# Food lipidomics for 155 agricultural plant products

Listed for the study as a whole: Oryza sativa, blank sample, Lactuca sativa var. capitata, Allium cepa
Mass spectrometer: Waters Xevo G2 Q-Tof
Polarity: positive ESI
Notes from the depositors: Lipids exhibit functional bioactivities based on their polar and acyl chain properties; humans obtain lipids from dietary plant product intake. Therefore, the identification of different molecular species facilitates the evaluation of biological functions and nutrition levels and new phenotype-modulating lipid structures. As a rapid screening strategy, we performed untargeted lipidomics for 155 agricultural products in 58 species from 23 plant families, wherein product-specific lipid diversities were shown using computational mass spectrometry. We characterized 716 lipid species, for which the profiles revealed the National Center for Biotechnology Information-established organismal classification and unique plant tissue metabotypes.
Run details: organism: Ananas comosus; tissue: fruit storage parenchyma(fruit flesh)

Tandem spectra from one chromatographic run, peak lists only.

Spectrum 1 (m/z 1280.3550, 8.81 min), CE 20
(221.084 71)|(222.087 21)
(223.085 20)|(281.050 58)
(282.052 40)|(283.052 26)
(341.018 23)|(342.024 18)
(355.069 100)|(356.068 58)
(357.070 43)|(429.091 56)
(430.086 48)|(431.089 38)
(503.107 20)|(505.110 25)
(1278.359 40)|(1280.350 86)

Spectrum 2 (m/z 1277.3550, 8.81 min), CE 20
(207.035 10)|(221.085 55)
(281.051 54)|(282.050 17)
(295.103 16)|(341.016 14)
(355.070 100)|(356.070 36)
(357.074 9)|(369.122 8)
(415.033 6)|(429.088 53)
(430.091 21)|(431.088 11)
(503.108 27)|(504.113 9)
(505.110 6)|(1277.359 51)

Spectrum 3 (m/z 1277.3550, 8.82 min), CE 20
(147.067 13)|(221.084 52)
(222.088 9)|(281.050 76)
(282.052 14)|(295.102 27)
(341.018 19)|(355.069 100)
(356.069 28)|(357.070 12)
(369.122 10)|(415.033 11)
(429.090 64)|(430.077 16)
(430.098 10)|(503.104 31)
(504.107 10)|(1277.351 60)

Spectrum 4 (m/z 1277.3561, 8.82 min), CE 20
(207.035 11)|(221.086 52)
(281.052 57)|(282.051 13)
(295.105 23)|(296.106 9)
(341.017 24)|(355.069 100)
(356.075 29)|(357.059 7)
(357.074 8)|(415.035 10)
(429.090 57)|(430.093 18)
(431.080 7)|(503.111 33)
(504.104 9)|(1277.354 55)

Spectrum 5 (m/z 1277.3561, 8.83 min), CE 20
(207.031 12)|(221.086 47)
(222.088 10)|(281.054 50)
(282.052 11)|(295.106 18)
(341.019 18)|(355.069 100)
(356.066 16)|(356.083 10)
(369.122 10)|(429.060 10)
(429.090 55)|(430.088 28)
(431.085 11)|(503.105 21)
(504.108 16)|(1277.353 50)

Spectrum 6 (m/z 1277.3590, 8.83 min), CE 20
(207.030 7)|(221.083 52)
(222.085 8)|(281.052 51)
(282.047 9)|(295.103 20)
(341.015 15)|(355.069 100)
(356.068 31)|(357.072 7)
(369.124 8)|(415.039 6)
(429.090 55)|(430.087 26)
(431.085 9)|(503.101 27)
(504.095 16)|(1277.351 57)

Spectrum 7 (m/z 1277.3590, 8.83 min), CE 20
(147.066 6)|(207.034 13)
(221.084 47)|(222.084 18)
(281.050 54)|(282.055 17)
(295.103 19)|(341.016 15)
(355.069 100)|(356.071 29)
(357.071 10)|(429.088 60)
(430.090 26)|(503.095 22)
(503.122 18)|(504.103 15)
(505.110 6)|(1277.360 46)

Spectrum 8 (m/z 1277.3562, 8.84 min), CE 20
(207.029 9)|(221.086 58)
(222.085 17)|(281.050 74)
(282.051 18)|(295.104 20)
(341.019 21)|(355.070 100)
(356.069 24)|(357.066 14)
(415.036 12)|(429.085 48)
(430.089 22)|(431.088 9)
(503.093 18)|(503.111 20)
(504.114 14)|(1277.361 51)

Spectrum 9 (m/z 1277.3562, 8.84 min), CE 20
(207.035 13)|(221.085 71)
(222.086 10)|(281.053 54)
(282.052 21)|(295.105 14)
(341.016 24)|(342.021 5)
(355.071 100)|(356.069 26)
(369.125 6)|(422.745 6)
(429.087 59)|(430.085 17)
(431.096 6)|(503.102 24)
(504.106 7)|(1277.350 52)

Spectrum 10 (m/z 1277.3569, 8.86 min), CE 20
(207.034 11)|(221.078 29)
(221.089 23)|(281.054 44)
(282.050 18)|(295.098 20)
(341.021 20)|(355.071 100)
(356.071 20)|(357.073 11)
(369.125 12)|(429.088 43)
(429.104 15)|(430.089 22)
(431.085 10)|(503.110 21)
(504.102 14)|(1277.359 83)

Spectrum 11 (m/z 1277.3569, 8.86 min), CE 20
(207.035 8)|(221.081 38)
(281.053 56)|(282.049 8)
(295.109 16)|(341.025 15)
(355.072 100)|(356.059 23)
(356.075 11)|(369.113 7)
(415.046 16)|(429.089 57)
(430.090 15)|(431.091 9)
(503.093 13)|(503.116 10)
(504.125 8)|(1277.361 49)

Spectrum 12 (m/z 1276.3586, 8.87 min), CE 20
(207.037 11)|(221.085 46)
(281.052 47)|(281.063 11)
(295.101 28)|(341.023 22)
(355.072 83)|(355.086 29)
(356.076 30)|(369.122 27)
(415.036 12)|(429.089 100)
(430.098 14)|(431.082 15)
(503.111 29)|(504.108 11)
(577.135 11)|(1276.370 40)

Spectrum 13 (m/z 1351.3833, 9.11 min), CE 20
(221.084 53)|(222.084 10)
(281.042 13)|(281.055 37)
(295.102 19)|(341.016 23)
(355.069 100)|(356.069 27)
(357.068 9)|(369.120 11)
(429.089 59)|(430.084 15)
(430.098 23)|(431.091 19)
(458.966 9)|(503.098 14)
(504.119 11)|(1351.386 57)

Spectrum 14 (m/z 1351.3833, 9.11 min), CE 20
(221.086 58)|(222.089 10)
(281.054 54)|(282.044 8)
(295.105 25)|(296.109 8)
(341.021 19)|(355.070 100)
(356.072 33)|(357.078 9)
(369.122 10)|(429.091 66)
(430.092 25)|(431.085 10)
(503.081 8)|(503.108 26)
(504.112 8)|(1351.370 47)

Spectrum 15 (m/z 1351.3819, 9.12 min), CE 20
(207.033 8)|(221.085 42)
(222.084 6)|(281.040 21)
(281.053 66)|(282.053 16)
(295.103 22)|(341.015 23)
(355.070 100)|(356.069 28)
(357.064 11)|(369.124 12)
(415.041 7)|(429.089 76)
(430.090 25)|(503.116 21)
(504.115 13)|(1351.381 54)

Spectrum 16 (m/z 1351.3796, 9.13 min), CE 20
(147.061 6)|(207.035 8)
(221.085 44)|(222.090 5)
(281.053 34)|(282.058 7)
(295.102 16)|(341.019 17)
(355.069 100)|(356.071 23)
(356.083 10)|(369.121 8)
(429.089 52)|(430.087 19)
(431.095 10)|(503.107 26)
(504.113 7)|(1351.381 52)

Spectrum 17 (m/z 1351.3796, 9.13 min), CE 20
(207.034 11)|(221.085 64)
(222.086 15)|(281.051 65)
(282.054 9)|(295.104 21)
(296.103 16)|(341.022 16)
(355.072 100)|(356.073 27)
(357.064 14)|(369.127 18)
(429.091 93)|(430.083 19)
(430.100 20)|(503.108 30)
(504.110 9)|(1351.380 82)

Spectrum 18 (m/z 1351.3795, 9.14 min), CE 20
(207.032 10)|(221.085 62)
(222.085 9)|(281.053 57)
(282.055 12)|(295.106 22)
(341.003 13)|(341.020 14)
(355.070 95)|(356.072 26)
(357.075 9)|(369.122 21)
(429.086 100)|(430.088 36)
(431.089 12)|(503.109 29)
(504.113 8)|(1351.372 66)

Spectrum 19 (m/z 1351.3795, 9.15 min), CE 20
(221.087 51)|(222.087 12)
(281.052 49)|(282.057 9)
(295.105 22)|(341.012 12)
(341.027 11)|(355.070 91)
(356.064 18)|(356.078 11)
(357.063 10)|(369.122 13)
(429.088 77)|(430.093 27)
(431.086 9)|(503.106 26)
(504.111 12)|(1351.379 100)

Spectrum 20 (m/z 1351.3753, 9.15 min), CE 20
(207.032 12)|(221.086 61)
(281.052 52)|(283.054 6)
(295.104 22)|(341.019 16)
(355.070 100)|(356.074 34)
(357.071 16)|(369.116 11)
(415.031 6)|(429.089 85)
(430.088 26)|(431.086 10)
(503.108 28)|(504.113 12)
(505.107 7)|(1351.377 71)

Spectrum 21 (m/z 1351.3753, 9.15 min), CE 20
(207.034 7)|(221.087 53)
(222.086 8)|(281.052 51)
(282.057 12)|(295.104 24)
(341.017 15)|(355.070 100)
(356.071 28)|(357.059 7)
(357.075 9)|(369.125 12)
(429.090 83)|(430.093 24)
(431.088 11)|(503.109 27)
(504.108 9)|(1351.383 68)

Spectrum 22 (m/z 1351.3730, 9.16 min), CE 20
(207.032 8)|(221.085 44)
(222.090 9)|(281.054 52)
(282.052 11)|(295.100 17)
(295.114 9)|(341.016 12)
(355.071 100)|(356.071 35)
(357.069 10)|(369.122 8)
(429.090 70)|(430.091 27)
(431.090 11)|(503.107 21)
(504.113 9)|(1351.377 66)

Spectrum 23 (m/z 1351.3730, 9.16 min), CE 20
(147.068 11)|(207.035 8)
(221.085 50)|(222.088 14)
(281.052 59)|(282.053 17)
(295.106 26)|(341.015 12)
(355.071 100)|(356.070 29)
(369.122 12)|(415.040 8)
(429.090 94)|(430.092 33)
(431.082 13)|(503.105 27)
(504.108 15)|(1351.374 81)

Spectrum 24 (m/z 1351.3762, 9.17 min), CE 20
(207.033 8)|(221.085 44)
(281.053 56)|(282.055 10)
(295.104 30)|(341.017 17)
(355.071 100)|(356.071 28)
(357.057 9)|(357.079 10)
(369.126 10)|(415.034 8)
(429.091 78)|(430.087 33)
(431.089 12)|(503.110 24)
(504.110 10)|(1351.380 61)

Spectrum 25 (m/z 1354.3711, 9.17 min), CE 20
(221.086 62)|(222.084 18)
(281.053 58)|(282.051 27)
(295.110 27)|(341.021 17)
(355.072 100)|(356.069 53)
(357.066 36)|(370.127 15)
(429.090 86)|(430.088 42)
(431.087 37)|(503.106 27)
(504.101 15)|(1352.364 34)
(1352.426 17)|(1354.367 90)

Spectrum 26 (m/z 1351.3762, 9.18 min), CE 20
(147.065 8)|(221.085 57)
(222.085 8)|(281.052 68)
(282.054 10)|(295.100 20)
(341.008 10)|(341.024 10)
(355.070 100)|(356.059 11)
(356.077 15)|(357.067 12)
(429.089 85)|(430.087 25)
(431.087 11)|(503.108 30)
(504.097 8)|(1351.375 79)

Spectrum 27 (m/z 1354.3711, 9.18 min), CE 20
(221.084 53)|(222.085 23)
(223.081 17)|(281.051 47)
(282.051 21)|(295.106 23)
(341.019 16)|(355.070 100)
(356.070 36)|(357.066 39)
(429.090 56)|(430.078 32)
(430.100 19)|(431.097 23)
(505.112 18)|(1352.340 30)
(1352.410 15)|(1354.370 74)

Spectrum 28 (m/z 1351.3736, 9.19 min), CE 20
(207.033 8)|(221.084 61)
(222.085 9)|(281.052 64)
(282.051 14)|(295.103 30)
(341.021 18)|(355.072 100)
(356.044 8)|(356.074 37)
(357.070 15)|(369.118 15)
(429.090 90)|(430.095 27)
(431.091 15)|(432.079 9)
(503.111 28)|(1351.375 61)

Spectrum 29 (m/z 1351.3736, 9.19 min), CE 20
(207.036 9)|(221.085 64)
(222.085 11)|(281.049 77)
(282.052 15)|(295.105 25)
(296.106 8)|(341.019 10)
(355.071 100)|(356.070 31)
(357.073 12)|(369.127 12)
(429.089 86)|(430.093 24)
(431.086 16)|(503.107 31)
(504.117 9)|(1351.380 69)

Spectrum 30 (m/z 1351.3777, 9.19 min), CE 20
(147.068 7)|(221.086 49)
(222.089 7)|(281.051 58)
(282.056 15)|(295.097 15)
(295.113 16)|(341.021 17)
(355.072 100)|(356.070 27)
(369.129 14)|(415.043 8)
(429.090 80)|(430.088 30)
(431.096 18)|(503.106 26)
(504.118 14)|(1351.383 58)

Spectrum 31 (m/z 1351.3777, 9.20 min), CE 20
(221.085 50)|(281.051 61)
(282.058 9)|(295.106 28)
(341.015 24)|(355.072 100)
(356.069 26)|(356.083 9)
(369.125 18)|(415.033 9)
(429.076 29)|(429.091 77)
(430.073 11)|(430.096 27)
(431.086 10)|(503.108 32)
(504.114 9)|(1351.366 77)

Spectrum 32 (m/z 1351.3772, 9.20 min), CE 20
(221.086 65)|(281.052 61)
(282.055 14)|(295.097 10)
(295.109 26)|(341.015 14)
(355.071 100)|(356.075 48)
(357.065 15)|(369.122 13)
(415.034 18)|(429.091 90)
(430.054 12)|(430.093 32)
(503.100 18)|(503.126 11)
(504.129 20)|(1351.388 81)

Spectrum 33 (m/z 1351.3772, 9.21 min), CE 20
(207.019 19)|(207.035 10)
(221.090 61)|(281.053 62)
(282.048 7)|(295.108 24)
(341.019 10)|(355.068 100)
(356.071 31)|(357.068 8)
(369.127 14)|(429.088 66)
(430.076 6)|(430.094 18)
(431.078 6)|(503.111 26)
(504.114 10)|(1351.380 65)

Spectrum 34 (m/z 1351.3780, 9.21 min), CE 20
(147.068 12)|(207.030 12)
(221.086 64)|(222.088 15)
(281.054 73)|(282.053 23)
(295.104 19)|(341.018 15)
(355.073 100)|(356.067 24)
(357.076 14)|(429.087 93)
(430.073 12)|(430.092 30)
(431.088 17)|(503.107 34)
(504.110 16)|(1351.384 79)

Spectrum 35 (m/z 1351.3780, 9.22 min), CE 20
(221.085 51)|(281.053 50)
(282.053 9)|(295.104 23)
(341.022 14)|(355.072 100)
(356.066 18)|(356.083 17)
(357.076 8)|(415.035 8)
(429.091 72)|(430.074 8)
(430.089 21)|(431.095 10)
(503.105 32)|(504.103 12)
(504.124 7)|(1351.373 56)

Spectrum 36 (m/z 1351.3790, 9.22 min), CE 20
(207.034 14)|(221.086 68)
(222.081 8)|(281.053 50)
(282.050 14)|(295.106 22)
(341.018 22)|(355.072 100)
(356.062 36)|(357.066 12)
(369.126 10)|(415.037 9)
(429.088 75)|(430.084 24)
(430.105 8)|(431.091 12)
(503.108 27)|(1351.380 64)

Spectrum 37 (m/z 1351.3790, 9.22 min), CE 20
(221.085 44)|(240.087 8)
(281.050 64)|(282.057 8)
(295.107 19)|(341.016 13)
(355.043 9)|(355.069 100)
(356.071 24)|(369.124 8)
(429.087 81)|(430.080 17)
(430.097 14)|(431.080 9)
(503.108 32)|(504.116 8)
(654.629 8)|(1351.378 69)

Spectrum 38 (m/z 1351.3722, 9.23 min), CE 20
(221.085 78)|(222.083 12)
(281.051 54)|(282.054 20)
(295.101 27)|(295.112 11)
(296.100 11)|(341.013 16)
(355.070 97)|(355.085 25)
(356.057 30)|(356.075 16)
(429.093 100)|(430.087 48)
(431.082 12)|(445.133 15)
(503.104 35)|(504.104 16)

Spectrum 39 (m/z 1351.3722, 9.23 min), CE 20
(221.086 42)|(222.084 7)
(281.049 38)|(281.061 23)
(282.052 8)|(295.106 12)
(341.024 20)|(355.070 100)
(356.068 29)|(364.151 14)
(369.124 12)|(429.066 10)
(429.089 41)|(430.094 23)
(503.113 26)|(504.112 9)
(563.073 8)|(1351.380 47)

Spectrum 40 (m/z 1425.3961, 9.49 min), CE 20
(207.030 16)|(221.087 100)
(281.036 25)|(281.054 45)
(295.108 30)|(295.131 10)
(355.072 93)|(356.059 10)
(356.077 10)|(369.115 11)
(369.133 15)|(415.035 12)
(429.091 68)|(430.081 14)
(430.097 15)|(503.112 32)
(504.116 18)|(1425.390 96)

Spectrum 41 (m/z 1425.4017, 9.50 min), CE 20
(207.034 10)|(221.087 59)
(222.087 12)|(281.055 59)
(282.055 10)|(295.097 13)
(295.109 12)|(341.020 14)
(355.057 24)|(355.072 73)
(356.073 17)|(369.128 9)
(429.089 100)|(430.089 36)
(431.080 17)|(503.113 36)
(505.096 8)|(1425.420 45)

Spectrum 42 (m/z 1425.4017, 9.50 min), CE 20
(207.036 10)|(221.085 64)
(222.085 12)|(281.052 60)
(282.054 12)|(295.106 23)
(296.105 7)|(341.018 14)
(355.068 100)|(356.069 31)
(369.125 17)|(429.088 90)
(430.085 38)|(431.095 10)
(503.103 29)|(503.124 21)
(504.101 17)|(1425.396 73)

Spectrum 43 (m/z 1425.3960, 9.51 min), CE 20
(147.068 12)|(207.032 12)
(221.086 60)|(222.089 16)
(281.051 51)|(282.051 14)
(295.104 23)|(341.010 17)
(355.072 100)|(356.076 27)
(357.078 13)|(369.124 21)
(429.088 71)|(430.092 29)
(431.088 11)|(503.108 37)
(504.108 19)|(1425.396 97)

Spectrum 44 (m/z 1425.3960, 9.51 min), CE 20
(147.064 12)|(221.085 41)
(222.090 9)|(281.032 11)
(281.052 51)|(282.056 21)
(295.097 11)|(295.111 16)
(341.015 17)|(355.071 100)
(356.073 20)|(369.123 19)
(429.086 96)|(430.091 30)
(431.088 14)|(503.108 34)
(504.111 12)|(1425.401 76)

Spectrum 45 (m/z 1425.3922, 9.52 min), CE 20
(207.039 10)|(221.088 56)
(222.091 8)|(281.053 63)
(295.106 41)|(297.103 9)
(341.015 11)|(355.072 100)
(356.070 28)|(357.071 7)
(369.117 24)|(429.088 92)
(430.086 15)|(430.107 8)
(431.090 14)|(503.108 50)
(504.107 18)|(1425.396 95)

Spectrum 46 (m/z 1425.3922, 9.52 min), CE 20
(147.062 14)|(207.028 10)
(221.086 54)|(281.054 58)
(282.048 12)|(295.104 32)
(296.103 8)|(341.017 15)
(355.071 89)|(356.075 24)
(357.071 13)|(369.123 17)
(429.088 89)|(430.081 15)
(430.100 20)|(503.109 37)
(504.101 15)|(1425.396 100)

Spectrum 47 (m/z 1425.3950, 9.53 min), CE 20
(207.034 10)|(221.076 20)
(221.085 59)|(281.050 46)
(281.062 13)|(282.050 11)
(295.106 30)|(341.022 15)
(355.071 99)|(356.071 34)
(357.066 12)|(369.124 19)
(429.090 100)|(430.085 28)
(431.084 9)|(503.106 48)
(504.112 21)|(1425.389 97)

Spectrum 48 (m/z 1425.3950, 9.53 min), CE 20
(207.031 10)|(221.085 52)
(222.084 6)|(281.052 49)
(282.052 13)|(295.104 28)
(341.024 9)|(355.071 86)
(356.069 22)|(369.123 12)
(415.042 8)|(429.090 74)
(430.080 10)|(430.098 23)
(503.107 34)|(504.110 19)
(508.437 5)|(1425.391 100)

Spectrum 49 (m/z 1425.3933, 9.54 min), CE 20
(221.086 81)|(222.087 14)
(281.054 56)|(282.037 12)
(282.054 20)|(295.105 26)
(341.021 20)|(355.069 98)
(356.065 17)|(356.082 13)
(357.068 14)|(369.124 15)
(429.088 100)|(430.092 29)
(431.087 15)|(503.105 47)
(504.107 15)|(1425.395 95)

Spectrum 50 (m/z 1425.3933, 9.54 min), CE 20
(147.064 9)|(207.032 12)
(221.086 59)|(222.086 9)
(281.052 52)|(282.051 10)
(295.105 22)|(341.017 14)
(355.072 99)|(356.072 21)
(357.081 8)|(369.119 16)
(429.090 100)|(430.089 26)
(431.090 8)|(503.108 32)
(504.109 11)|(1425.400 78)

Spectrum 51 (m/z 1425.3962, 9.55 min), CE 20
(207.036 10)|(221.087 59)
(222.087 11)|(281.050 56)
(282.055 11)|(295.106 28)
(341.021 14)|(355.071 100)
(356.066 20)|(356.080 8)
(369.131 19)|(429.074 25)
(429.090 82)|(430.095 23)
(431.097 12)|(503.113 33)
(504.115 18)|(1425.395 76)

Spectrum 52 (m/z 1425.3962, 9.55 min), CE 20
(207.031 10)|(221.086 56)
(281.051 87)|(282.056 14)
(295.105 32)|(296.108 8)
(341.016 9)|(355.070 96)
(356.070 26)|(357.070 9)
(369.125 18)|(415.043 9)
(429.089 95)|(430.089 33)
(431.091 13)|(503.106 35)
(504.106 19)|(1425.400 100)

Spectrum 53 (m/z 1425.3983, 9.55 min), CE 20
(147.066 6)|(221.089 80)
(222.090 7)|(281.052 55)
(282.056 13)|(295.102 27)
(341.016 13)|(355.071 100)
(356.074 24)|(357.070 9)
(369.121 20)|(415.034 7)
(429.089 84)|(430.091 31)
(431.089 16)|(503.106 35)
(504.107 16)|(1425.393 86)

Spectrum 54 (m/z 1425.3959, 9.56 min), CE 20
(207.033 9)|(221.087 61)
(222.085 13)|(281.053 66)
(282.052 8)|(283.050 7)
(295.105 37)|(341.017 16)
(355.071 100)|(356.072 28)
(369.126 16)|(370.119 7)
(429.093 85)|(430.087 22)
(431.090 18)|(503.111 43)
(504.116 13)|(1425.397 89)

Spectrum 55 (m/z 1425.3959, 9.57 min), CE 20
(221.085 60)|(222.088 9)
(281.051 74)|(282.051 11)
(295.103 41)|(341.018 19)
(355.070 97)|(356.067 26)
(357.068 13)|(369.130 17)
(429.081 40)|(429.097 56)
(430.087 44)|(431.086 17)
(503.098 16)|(503.119 23)
(504.107 19)|(1425.395 100)

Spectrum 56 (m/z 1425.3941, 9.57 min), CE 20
(221.087 53)|(222.088 8)
(281.053 58)|(282.051 14)
(283.051 6)|(295.105 36)
(341.022 17)|(355.072 100)
(356.072 30)|(357.070 12)
(369.125 22)|(415.036 8)
(429.091 68)|(430.090 23)
(431.095 14)|(503.109 37)
(504.105 14)|(1425.388 68)

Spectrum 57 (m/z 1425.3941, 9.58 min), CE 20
(221.087 49)|(222.092 9)
(281.034 9)|(281.053 57)
(295.102 30)|(341.008 23)
(355.069 100)|(356.069 28)
(357.058 16)|(369.122 18)
(370.116 29)|(429.086 90)
(430.090 18)|(431.081 17)
(503.108 45)|(504.112 19)
(505.108 9)|(1425.390 82)

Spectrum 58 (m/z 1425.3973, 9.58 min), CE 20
(207.037 11)|(221.076 17)
(221.087 54)|(281.054 69)
(282.050 13)|(295.108 30)
(341.018 11)|(355.072 100)
(356.075 18)|(369.105 10)
(369.127 15)|(429.076 24)
(429.094 82)|(430.096 24)
(431.088 11)|(503.104 35)
(1408.390 10)|(1425.394 84)

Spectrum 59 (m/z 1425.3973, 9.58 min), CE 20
(147.069 8)|(221.085 42)
(221.098 9)|(222.091 14)
(281.053 59)|(295.103 17)
(341.015 14)|(355.072 100)
(356.069 27)|(369.122 22)
(370.123 13)|(429.089 78)
(430.069 21)|(430.096 20)
(431.091 12)|(503.103 39)
(504.106 19)|(1425.402 78)

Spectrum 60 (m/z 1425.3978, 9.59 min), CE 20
(221.086 63)|(222.083 9)
(281.051 83)|(282.056 9)
(295.104 26)|(341.012 13)
(355.067 80)|(355.081 34)
(356.069 11)|(356.083 11)
(357.073 11)|(369.122 14)
(429.091 100)|(430.090 24)
(436.231 10)|(503.110 27)
(504.109 14)|(1425.390 66)

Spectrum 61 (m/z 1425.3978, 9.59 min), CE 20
(221.085 68)|(222.096 9)
(281.034 7)|(281.050 46)
(295.104 30)|(341.023 13)
(355.073 100)|(356.076 21)
(369.124 8)|(370.117 6)
(415.037 14)|(429.072 20)
(429.095 82)|(430.090 22)
(503.108 27)|(504.109 14)
(577.119 6)|(1425.397 80)

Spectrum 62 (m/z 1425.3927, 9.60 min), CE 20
(207.033 15)|(221.087 72)
(222.087 14)|(281.054 60)
(282.054 9)|(295.105 12)
(341.017 13)|(355.070 100)
(356.078 18)|(369.130 24)
(370.109 19)|(429.086 90)
(430.074 13)|(430.097 25)
(503.083 18)|(503.113 32)
(504.113 16)|(1425.391 68)

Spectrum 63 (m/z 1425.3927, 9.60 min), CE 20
(207.033 16)|(221.083 63)
(281.036 19)|(281.053 64)
(295.104 46)|(296.105 12)
(341.024 20)|(355.072 100)
(356.061 11)|(356.084 11)
(369.122 12)|(429.072 23)
(429.093 73)|(430.094 36)
(503.091 29)|(503.114 27)
(504.104 15)|(1425.399 88)

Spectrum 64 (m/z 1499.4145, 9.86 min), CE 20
(207.035 9)|(221.076 15)
(221.085 40)|(281.051 64)
(295.101 42)|(341.023 13)
(355.068 73)|(356.075 16)
(369.120 15)|(429.089 65)
(430.071 8)|(430.089 19)
(431.075 11)|(503.105 42)
(504.113 16)|(577.129 8)
(652.108 7)|(1499.418 100)

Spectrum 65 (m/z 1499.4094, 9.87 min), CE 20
(207.036 7)|(221.085 49)
(222.078 17)|(281.042 16)
(281.053 48)|(282.051 18)
(283.051 9)|(295.105 25)
(355.069 100)|(356.072 20)
(369.120 10)|(417.036 13)
(429.088 65)|(430.094 27)
(503.111 36)|(504.099 17)
(505.097 8)|(1499.412 80)

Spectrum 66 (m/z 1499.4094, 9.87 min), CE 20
(207.030 8)|(221.084 52)
(281.051 52)|(282.042 13)
(282.058 7)|(295.100 25)
(355.069 100)|(355.087 24)
(356.062 11)|(356.079 10)
(369.114 15)|(369.125 8)
(429.073 20)|(429.090 64)
(430.081 17)|(503.105 39)
(504.110 18)|(1499.412 100)

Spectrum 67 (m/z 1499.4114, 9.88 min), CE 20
(207.030 11)|(221.085 76)
(281.051 55)|(282.050 16)
(283.043 8)|(295.103 39)
(341.018 21)|(355.071 100)
(356.062 10)|(356.075 11)
(369.122 21)|(429.087 92)
(430.066 14)|(430.096 14)
(503.106 41)|(504.107 16)
(577.120 8)|(1499.401 98)

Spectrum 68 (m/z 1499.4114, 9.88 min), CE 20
(221.083 60)|(222.088 10)
(281.051 50)|(282.051 11)
(295.102 22)|(341.014 10)
(355.047 17)|(355.067 100)
(356.054 12)|(356.073 17)
(369.116 13)|(429.085 79)
(430.091 27)|(431.086 11)
(503.087 18)|(503.109 24)
(504.100 9)|(1499.418 69)

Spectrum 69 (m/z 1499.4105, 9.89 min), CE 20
(207.035 8)|(221.085 61)
(222.090 8)|(281.043 19)
(281.053 40)|(282.052 11)
(295.104 33)|(341.016 14)
(355.067 100)|(356.068 29)
(357.071 10)|(369.120 24)
(429.091 95)|(430.090 20)
(430.106 7)|(431.083 10)
(503.113 39)|(1499.418 86)

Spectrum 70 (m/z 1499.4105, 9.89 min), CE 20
(147.065 9)|(207.034 10)
(221.085 59)|(222.085 7)
(281.052 63)|(295.104 27)
(296.098 8)|(341.020 12)
(355.068 88)|(356.067 22)
(369.126 22)|(429.090 74)
(430.090 22)|(431.083 10)
(503.092 16)|(503.113 29)
(504.122 7)|(1499.412 100)

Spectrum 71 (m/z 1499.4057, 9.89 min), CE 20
(207.033 6)|(221.084 64)
(281.051 56)|(282.051 8)
(295.106 33)|(296.104 7)
(341.023 6)|(355.068 100)
(356.069 19)|(357.062 9)
(369.118 18)|(370.124 6)
(429.089 79)|(430.088 18)
(503.107 40)|(504.111 7)
(577.135 10)|(1499.404 83)

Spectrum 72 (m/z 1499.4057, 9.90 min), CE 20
(147.071 15)|(207.033 12)
(221.083 43)|(281.048 66)
(282.054 8)|(295.103 34)
(341.023 8)|(355.068 100)
(356.069 22)|(357.052 8)
(369.121 13)|(370.123 8)
(429.084 64)|(430.086 17)
(503.105 38)|(504.109 15)
(505.097 8)|(1499.410 91)

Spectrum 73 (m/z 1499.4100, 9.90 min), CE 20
(221.076 19)|(221.087 53)
(222.088 11)|(281.047 36)
(281.060 25)|(295.100 23)
(296.108 11)|(341.020 13)
(355.054 33)|(355.069 85)
(356.070 20)|(369.118 12)
(429.087 100)|(430.087 16)
(431.085 14)|(503.107 40)
(504.101 8)|(1499.413 91)

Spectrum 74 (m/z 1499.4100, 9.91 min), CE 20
(207.033 7)|(221.083 50)
(222.087 9)|(281.049 47)
(282.055 8)|(295.104 27)
(296.099 7)|(341.026 11)
(355.067 100)|(356.069 31)
(357.064 8)|(369.118 21)
(429.086 74)|(430.086 19)
(431.086 13)|(503.109 33)
(504.108 11)|(1499.410 97)
